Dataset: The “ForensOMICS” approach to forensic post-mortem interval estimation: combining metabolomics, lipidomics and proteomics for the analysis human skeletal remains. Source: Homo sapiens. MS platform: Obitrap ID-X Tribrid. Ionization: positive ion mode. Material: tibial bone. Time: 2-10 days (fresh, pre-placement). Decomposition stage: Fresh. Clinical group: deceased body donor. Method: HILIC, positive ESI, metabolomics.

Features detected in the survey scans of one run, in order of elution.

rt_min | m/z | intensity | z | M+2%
0.04 | 173.460 | 1.8e5 | - | -
0.04 | 708.509 | 1.4e5 | - | -
0.16 | 173.463 | 1.9e5 | - | -
0.16 | 660.984 | 1.5e5 | - | -
0.16 | 880.111 | 1.4e5 | - | -
0.16 | 843.581 | 1.0e5 | - | -
0.16 | 690.994 | 8.9e4 | - | -
0.16 | 468.388 | 8.0e4 | - | -
0.22 | 173.460 | 2.0e5 | - | -
0.36 | 173.459 | 9.6e4 | - | -
0.42 | 173.460 | 1.1e5 | - | -
0.51 | 173.463 | 1.3e5 | - | -
0.53 | 173.460 | 2.2e5 | - | -
0.57 | 753.469 | 9.7e4 | - | -
0.65 | 173.463 | 8.5e4 | - | -
0.76 | 494.317 | 7.8e4 | - | -
0.76 | 567.694 | 7.4e4 | - | -
0.83 | 611.051 | 7.2e4 | - | -
0.84 | 173.463 | 1.3e5 | - | -
0.87 | 173.459 | 1.1e5 | - | -
0.91 | 607.762 | 8.2e4 | - | -
0.94 | 687.430 | 2.6e5 | 2 | -
0.94 | 712.506 | 1.8e5 | - | -
0.94 | 552.685 | 1.5e5 | - | -
0.94 | 660.984 | 1.5e5 | - | -
0.94 | 880.110 | 1.3e5 | - | -
0.94 | 902.123 | 1.0e5 | - | -
0.94 | 598.084 | 1.0e5 | - | -
0.94 | 173.458 | 1.0e5 | - | -
0.94 | 626.061 | 9.6e4 | - | -
0.94 | 565.359 | 9.4e4 | - | -
0.94 | 844.082 | 9.3e4 | - | -
0.94 | 305.156 | 8.2e4 | - | -
0.94 | 484.379 | 8.1e4 | - | -
0.94 | 732.459 | 7.7e4 | - | -
0.94 | 261.130 | 7.4e4 | - | -
0.94 | 594.945 | 7.2e4 | - | -
1.03 | 173.461 | 2.3e5 | - | -
1.03 | 536.402 | 8.4e4 | - | -
1.03 | 651.454 | 7.4e4 | - | -
1.24 | 173.460 | 1.3e5 | - | -
1.35 | 372.259 | 1.3e5 | - | -
1.35 | 328.232 | 1.3e5 | - | -
1.35 | 284.206 | 9.2e4 | - | -
1.35 | 416.285 | 8.2e4 | - | -
1.39 | 173.462 | 7.5e4 | - | -
1.44 | 471.794 | 3.7e5 | - | -
1.44 | 453.784 | 2.3e5 | - | -
1.58 | 794.683 | 3.9e5 | 1 | -
1.58 | 944.824 | 2.2e5 | 1 | -
1.58 | 820.698 | 2.0e5 | 1 | -
1.58 | 942.808 | 1.8e5 | 1 | -
1.58 | 958.805 | 1.8e5 | 1 | -
1.58 | 858.098 | 1.5e5 | - | -
1.58 | 807.683 | 1.4e5 | - | -
1.58 | 974.799 | 1.1e5 | 1 | -
1.58 | 976.813 | 1.1e5 | 1 | -
1.58 | 524.373 | 1.1e5 | - | -
1.58 | 902.123 | 1.0e5 | - | -
1.58 | 818.683 | 1.0e5 | - | -
1.58 | 489.313 | 9.8e4 | - | -
1.58 | 833.700 | 9.7e4 | - | -
1.58 | 578.412 | 9.7e4 | - | -
1.58 | 616.957 | 9.1e4 | - | -
1.58 | 929.789 | 8.6e4 | - | -
1.58 | 572.931 | 8.2e4 | - | -
1.58 | 849.695 | 8.1e4 | - | -
1.58 | 612.424 | 7.2e4 | - | -
1.59 | 879.743 | 4.4e5 | - | -
1.59 | 948.782 | 3.7e5 | - | -
1.59 | 764.637 | 3.6e5 | - | -
1.59 | 860.730 | 3.3e5 | - | -
1.59 | 946.767 | 3.2e5 | 1 | -
1.59 | 750.404 | 3.0e5 | - | -
1.59 | 792.602 | 3.0e5 | - | -
1.59 | 758.219 | 2.9e5 | 1 | -
1.59 | 738.622 | 2.9e5 | - | -
1.59 | 876.725 | 2.7e5 | - | -
1.59 | 960.819 | 2.6e5 | 1 | -
1.59 | 523.334 | 2.3e5 | - | -
1.59 | 752.404 | 2.0e5 | 1 | -
1.59 | 887.749 | 1.8e5 | - | -
1.59 | 493.649 | 1.8e5 | - | -
1.59 | 918.735 | 1.5e5 | - | -
1.59 | 951.802 | 1.5e5 | - | -
1.59 | 833.238 | 1.4e5 | - | -
1.59 | 962.832 | 1.4e5 | - | -
1.59 | 761.217 | 1.4e5 | - | -
1.59 | 869.720 | 1.3e5 | - | -
1.59 | 893.719 | 1.3e5 | - | -
1.59 | 851.712 | 1.3e5 | - | -
1.59 | 752.637 | 1.3e5 | - | -
1.59 | 940.782 | 1.2e5 | - | -
1.59 | 911.730 | 1.2e5 | - | -
1.59 | 568.733 | 1.1e5 | - | -
1.59 | 710.590 | 1.1e5 | - | -
1.59 | 808.699 | 1.0e5 | - | -
1.59 | 779.652 | 9.7e4 | - | -
1.59 | 806.684 | 8.8e4 | - | -
1.59 | 972.784 | 8.7e4 | - | -
1.59 | 583.074 | 8.4e4 | - | -
1.59 | 582.369 | 8.1e4 | - | -
1.60 | 685.433 | 3.0e5 | - | -
1.61 | 920.751 | 3.8e5 | 1 | -
1.61 | 836.730 | 3.6e5 | 1 | -
1.61 | 793.671 | 2.9e5 | - | -
1.61 | 886.746 | 2.8e5 | - | -
1.61 | 934.636 | 2.8e5 | 1 | -
1.61 | 950.798 | 2.7e5 | - | -
1.61 | 834.714 | 2.4e5 | 1 | -
1.61 | 853.726 | 2.3e5 | 1 | -
1.61 | 861.734 | 2.2e5 | - | -
1.61 | 852.723 | 2.1e5 | - | -
1.61 | 902.741 | 2.1e5 | 1 | -
1.61 | 894.735 | 2.0e5 | 1 | -
1.61 | 765.640 | 1.8e5 | - | -
1.61 | 760.219 | 1.8e5 | - | -
1.61 | 740.635 | 1.8e5 | - | -
1.61 | 938.761 | 1.8e5 | 1 | -
1.61 | 739.625 | 1.7e5 | - | -
1.61 | 936.745 | 1.6e5 | 1 | -
1.61 | 944.752 | 1.4e5 | - | -
1.61 | 780.668 | 1.4e5 | 1 | -
1.61 | 850.709 | 1.3e5 | - | -
1.61 | 790.653 | 1.1e5 | - | -
1.61 | 962.761 | 1.1e5 | - | -
1.61 | 928.757 | 9.8e4 | - | -
1.61 | 806.646 | 9.7e4 | 1 | -
1.61 | 778.653 | 9.6e4 | - | -
1.61 | 736.606 | 8.9e4 | - | -
1.61 | 809.704 | 7.9e4 | - | -
1.61 | 796.661 | 7.7e4 | - | -
1.61 | 750.621 | 7.6e4 | - | -
1.61 | 910.731 | 7.6e4 | - | -
1.62 | 782.647 | 3.3e5 | 1 | -
1.62 | 808.663 | 3.2e5 | 1 | -
1.62 | 586.436 | 2.9e5 | - | -
1.62 | 780.631 | 2.8e5 | 1 | -
1.62 | 855.740 | 2.3e5 | - | -
1.62 | 949.786 | 2.3e5 | - | -
1.62 | 631.494 | 1.8e5 | - | -
1.62 | 964.776 | 1.7e5 | 1 | -
1.62 | 793.606 | 1.6e5 | 1 | -
1.62 | 877.728 | 1.4e5 | - | -
1.62 | 827.710 | 1.4e5 | 1 | -
1.62 | 832.237 | 1.2e5 | - | -
1.62 | 754.652 | 1.2e5 | - | -
1.62 | 822.642 | 9.8e4 | - | -
1.62 | 832.700 | 9.0e4 | - | -
1.62 | 752.600 | 8.2e4 | - | -
1.62 | 825.659 | 8.1e4 | - | -
1.62 | 834.237 | 8.0e4 | - | -
1.62 | 913.762 | 8.0e4 | - | -
1.62 | 892.717 | 7.9e4 | - | -
1.62 | 753.640 | 7.9e4 | - | -
1.62 | 897.666 | 7.7e4 | - | -
1.62 | 750.519 | 7.6e4 | - | -
1.63 | 754.615 | 1.5e5 | 1 | -
1.64 | 494.810 | 3.3e5 | - | -
1.64 | 686.437 | 1.6e5 | - | -
1.64 | 624.503 | 1.3e5 | - | -
1.64 | 829.723 | 1.2e5 | - | -
1.64 | 952.810 | 8.1e4 | - | -
1.65 | 518.368 | 1.6e5 | - | -
1.65 | 867.778 | 1.3e5 | - | -
1.65 | 946.838 | 1.3e5 | - | -
1.65 | 937.820 | 1.2e5 | - | -
1.65 | 798.640 | 1.0e5 | - | -
1.65 | 784.653 | 1.0e5 | - | -
1.65 | 816.706 | 9.3e4 | - | -
1.65 | 617.512 | 8.6e4 | - | -
1.65 | 884.774 | 8.3e4 | - | -
1.65 | 607.386 | 7.7e4 | - | -
1.65 | 706.492 | 7.2e4 | - | -
1.66 | 770.633 | 2.4e5 | - | -
1.67 | 624.539 | 4.2e5 | 1 | -
1.67 | 473.102 | 3.5e5 | - | -
1.67 | 478.446 | 2.9e5 | - | -
1.67 | 638.518 | 2.5e5 | - | -
1.67 | 531.406 | 1.9e5 | - | -
1.67 | 473.317 | 1.5e5 | - | -
1.67 | 508.420 | 1.0e5 | - | -
1.67 | 550.466 | 1.0e5 | - | -
1.67 | 966.793 | 8.4e4 | - | -
1.67 | 839.748 | 8.1e4 | - | -
1.68 | 726.571 | 3.9e5 | 1 | -
1.68 | 389.362 | 3.1e5 | - | -
1.68 | 329.158 | 2.0e5 | - | -
1.68 | 406.388 | 1.7e5 | - | -
1.68 | 475.296 | 1.6e5 | - | -
1.68 | 856.744 | 1.5e5 | - | -
1.69 | 786.590 | 4.3e5 | 1 | -
1.69 | 522.471 | 4.1e5 | 1 | -
1.69 | 844.669 | 4.0e5 | 1 | -
1.69 | 674.460 | 3.8e5 | - | -
1.69 | 924.783 | 3.7e5 | 1 | -
1.69 | 698.540 | 3.6e5 | - | -
1.69 | 455.370 | 3.6e5 | - | -
1.69 | 654.514 | 3.3e5 | - | -
1.69 | 896.761 | 3.0e5 | 1 | -
1.69 | 682.545 | 2.9e5 | - | -
1.69 | 814.659 | 2.8e5 | - | -
1.69 | 947.704 | 2.7e5 | - | -
1.69 | 566.461 | 2.6e5 | - | -
1.69 | 477.413 | 2.4e5 | - | -
1.69 | 492.322 | 2.3e5 | - | -
1.69 | 419.315 | 2.1e5 | - | -
1.69 | 682.580 | 2.1e5 | - | -
1.69 | 835.584 | 2.1e5 | - | -
1.69 | 883.771 | 2.0e5 | - | -
1.69 | 731.456 | 1.9e5 | - | -
1.69 | 536.487 | 1.8e5 | - | -
1.69 | 858.686 | 1.8e5 | - | -
1.69 | 824.657 | 1.7e5 | - | -
1.69 | 932.722 | 1.6e5 | - | -
1.69 | 504.382 | 1.5e5 | - | -
1.69 | 834.752 | 1.5e5 | - | -
1.69 | 478.410 | 1.3e5 | - | -
1.69 | 270.278 | 1.3e5 | - | -
1.69 | 308.043 | 1.3e5 | - | -
1.69 | 259.153 | 1.1e5 | - | -
1.70 | 830.654 | 4.3e5 | - | -
1.70 | 888.696 | 2.9e5 | - | -
1.70 | 610.487 | 2.6e5 | - | -
1.70 | 149.023 | 2.3e5 | - | -
1.70 | 522.435 | 1.9e5 | - | -
1.70 | 366.372 | 1.8e5 | - | -
1.70 | 926.812 | 1.5e5 | - | -
1.71 | 444.379 | 4.4e5 | - | -
1.71 | 693.452 | 4.4e5 | 1 | -
1.71 | 830.617 | 4.4e5 | 1 | -
1.71 | 447.403 | 4.1e5 | - | -
1.71 | 918.669 | 4.0e5 | 1 | -
1.71 | 378.357 | 3.9e5 | - | -
1.71 | 758.596 | 3.7e5 | - | -
1.71 | 360.977 | 3.7e5 | - | -
1.71 | 716.525 | 3.4e5 | - | -
1.71 | 719.468 | 3.3e5 | - | -
1.71 | 397.328 | 3.1e5 | - | -
1.71 | 962.695 | 2.9e5 | 1 | -
1.71 | 665.419 | 2.7e5 | - | -
1.71 | 580.513 | 2.6e5 | - | -
1.71 | 549.374 | 2.5e5 | - | -
1.71 | 802.621 | 2.3e5 | - | -
1.71 | 463.398 | 2.3e5 | - | -
1.71 | 658.448 | 2.1e5 | - | -
1.71 | 860.767 | 1.9e5 | - | -
1.71 | 244.190 | 1.9e5 | - | -
1.71 | 491.429 | 1.8e5 | - | -
1.71 | 712.502 | 1.6e5 | - | -
1.71 | 753.470 | 1.6e5 | - | -
1.71 | 369.124 | 1.4e5 | - | -
1.71 | 775.483 | 1.2e5 | - | -
1.71 | 321.314 | 1.1e5 | - | -
1.71 | 279.158 | 1.0e5 | - | -
1.72 | 228.195 | 4.4e5 | - | -
1.72 | 645.490 | 4.4e5 | - | -
1.72 | 592.432 | 4.4e5 | - | -
1.72 | 526.393 | 4.3e5 | 2 | -
1.72 | 700.497 | 4.1e5 | 1 | -
1.72 | 573.432 | 3.9e5 | - | -
1.72 | 440.267 | 3.8e5 | - | -
1.72 | 347.315 | 3.8e5 | - | -
1.72 | 534.390 | 3.8e5 | 2 | -
1.72 | 226.179 | 3.7e5 | - | -
1.72 | 730.507 | 3.3e5 | - | -
1.72 | 518.403 | 3.2e5 | 1 | -
1.72 | 570.921 | 3.0e5 | - | -
1.72 | 512.378 | 2.9e5 | 2 | -
1.72 | 364.341 | 2.8e5 | - | -
1.72 | 672.466 | 2.5e5 | - | -
1.72 | 598.487 | 2.4e5 | - | -
1.72 | 516.388 | 2.0e5 | - | -
1.72 | 209.153 | 2.0e5 | - | -
1.72 | 310.309 | 1.9e5 | - | -
1.72 | 646.451 | 1.8e5 | - | -
1.72 | 733.448 | 1.3e5 | - | -
1.72 | 523.360 | 1.2e5 | - | -
1.73 | 391.341 | 3.4e5 | - | -
1.73 | 133.101 | 1.6e5 | - | -
1.73 | 351.179 | 1.5e5 | - | -
1.74 | 716.491 | 8.8e4 | - | -
1.75 | 305.268 | 3.4e5 | - | -
1.75 | 151.096 | 3.3e5 | - | -
1.75 | 592.934 | 2.9e5 | - | -
1.75 | 155.046 | 2.3e5 | - | -
1.75 | 556.403 | 3.9e5 | 2 | -
1.75 | 614.947 | 3.4e5 | - | -
1.75 | 636.960 | 3.4e5 | - | -
1.75 | 443.334 | 2.6e5 | - | -
1.75 | 732.446 | 2.4e5 | - | -
1.75 | 578.918 | 2.3e5 | - | -
1.77 | 600.429 | 2.5e5 | 2 | -
1.77 | 632.434 | 2.5e5 | - | -
1.78 | 312.219 | 3.4e5 | - | -
1.78 | 203.091 | 2.2e5 | - | -
1.78 | 157.049 | 2.2e5 | - | -
1.79 | 291.252 | 4.2e5 | - | -
1.79 | 622.442 | 4.0e5 | 2 | -
1.79 | 328.320 | 3.8e5 | - | -
1.79 | 820.497 | 3.3e5 | 1 | -
1.79 | 644.456 | 2.8e5 | 2 | -
1.79 | 452.357 | 2.4e5 | - | -
1.79 | 776.471 | 2.2e5 | - | -
1.79 | 308.278 | 1.8e5 | - | -
1.79 | 595.400 | 1.8e5 | - | -
1.79 | 502.372 | 1.7e5 | - | -
1.79 | 328.213 | 1.6e5 | - | -
1.79 | 618.419 | 1.6e5 | - | -
1.79 | 888.798 | 1.2e5 | - | -
1.79 | 458.347 | 1.1e5 | - | -
1.79 | 235.168 | 9.1e4 | - | -
1.80 | 908.549 | 4.3e5 | 1 | -
1.80 | 724.511 | 4.3e5 | 2 | -
1.80 | 702.497 | 4.2e5 | 2 | -
1.80 | 584.435 | 4.1e5 | - | -
1.80 | 488.357 | 4.1e5 | - | -
1.80 | 540.409 | 4.1e5 | - | -
1.80 | 864.523 | 4.0e5 | 1 | -
1.80 | 475.364 | 3.9e5 | - | -
1.80 | 496.383 | 3.7e5 | - | -
1.80 | 746.523 | 3.7e5 | 2 | -
1.80 | 905.830 | 3.4e5 | - | -
1.80 | 628.461 | 3.4e5 | - | -
1.80 | 277.127 | 3.0e5 | - | -
1.80 | 672.488 | 2.8e5 | - | -
1.80 | 358.294 | 2.8e5 | - | -
1.80 | 688.483 | 2.7e5 | 2 | -
1.80 | 546.398 | 2.7e5 | - | -
1.80 | 421.352 | 2.7e5 | - | -
1.80 | 444.331 | 2.6e5 | - | -
1.80 | 710.495 | 2.6e5 | 2 | -
1.80 | 584.356 | 2.6e5 | - | -
1.80 | 291.215 | 2.4e5 | - | -
1.80 | 835.643 | 2.4e5 | - | -
1.80 | 321.241 | 2.4e5 | - | -
1.80 | 356.279 | 2.4e5 | - | -
1.80 | 541.415 | 2.3e5 | - | -
1.80 | 400.305 | 2.3e5 | - | -
1.80 | 360.236 | 2.2e5 | - | -
1.80 | 497.423 | 2.1e5 | - | -
1.80 | 862.781 | 2.0e5 | - | -
1.80 | 192.138 | 2.0e5 | - | -
1.80 | 598.412 | 1.9e5 | - | -
1.80 | 928.828 | 1.9e5 | - | -
1.80 | 329.004 | 1.9e5 | - | -
1.80 | 769.038 | 1.9e5 | - | -
1.80 | 407.336 | 1.9e5 | - | -
1.80 | 354.263 | 1.9e5 | - | -
1.80 | 329.246 | 1.8e5 | - | -
1.80 | 158.153 | 1.8e5 | - | -
1.80 | 173.153 | 1.5e5 | - | -
1.80 | 857.595 | 1.5e5 | - | -
1.80 | 540.331 | 1.5e5 | - | -
1.80 | 267.194 | 1.4e5 | - | -
1.80 | 590.387 | 1.3e5 | - | -
1.80 | 298.203 | 1.2e5 | - | -
1.80 | 927.815 | 1.1e5 | - | -
1.80 | 259.205 | 1.1e5 | - | -
1.81 | 532.383 | 3.8e5 | - | -
1.81 | 328.283 | 2.5e5 | - | -
1.81 | 317.210 | 2.5e5 | - | -
1.81 | 533.716 | 2.2e5 | - | -
1.81 | 303.231 | 2.1e5 | - | -
1.81 | 440.357 | 2.0e5 | - | -
1.81 | 678.477 | 1.6e5 | - | -
1.81 | 383.268 | 1.4e5 | - | -
1.81 | 353.268 | 1.1e5 | - | -
1.82 | 293.195 | 2.6e5 | - | -
1.82 | 634.451 | 1.9e5 | - | -
1.82 | 444.298 | 9.9e4 | - | -
1.83 | 319.226 | 4.0e5 | - | -
1.83 | 952.575 | 3.9e5 | 1 | -
1.83 | 716.550 | 3.6e5 | 1 | -
1.83 | 641.420 | 3.5e5 | - | -
1.83 | 576.408 | 3.5e5 | - | -
1.83 | 996.601 | 3.4e5 | 1 | -
1.83 | 760.576 | 3.1e5 | - | -
1.83 | 590.424 | 2.8e5 | - | -
1.83 | 629.468 | 2.6e5 | - | -
1.83 | 616.487 | 2.4e5 | - | -
1.83 | 768.536 | 2.4e5 | - | -
1.83 | 524.320 | 2.4e5 | - | -
1.83 | 275.199 | 2.3e5 | - | -
1.83 | 342.263 | 2.1e5 | - | -
1.83 | 620.435 | 2.1e5 | - | -
1.83 | 930.845 | 1.9e5 | - | -
1.83 | 105.413 | 1.9e5 | - | -
1.83 | 852.789 | 1.7e5 | - | -
1.83 | 585.944 | 1.7e5 | - | -
1.83 | 372.241 | 1.7e5 | - | -
1.83 | 195.137 | 1.7e5 | - | -
1.84 | 761.464 | 3.6e5 | - | -
1.84 | 627.405 | 3.5e5 | - | -
1.84 | 747.563 | 2.9e5 | - | -
1.84 | 370.258 | 2.7e5 | - | -
1.84 | 732.509 | 2.5e5 | - | -
1.84 | 568.346 | 2.4e5 | - | -
1.84 | 673.492 | 2.2e5 | - | -
1.84 | 790.549 | 2.2e5 | - | -
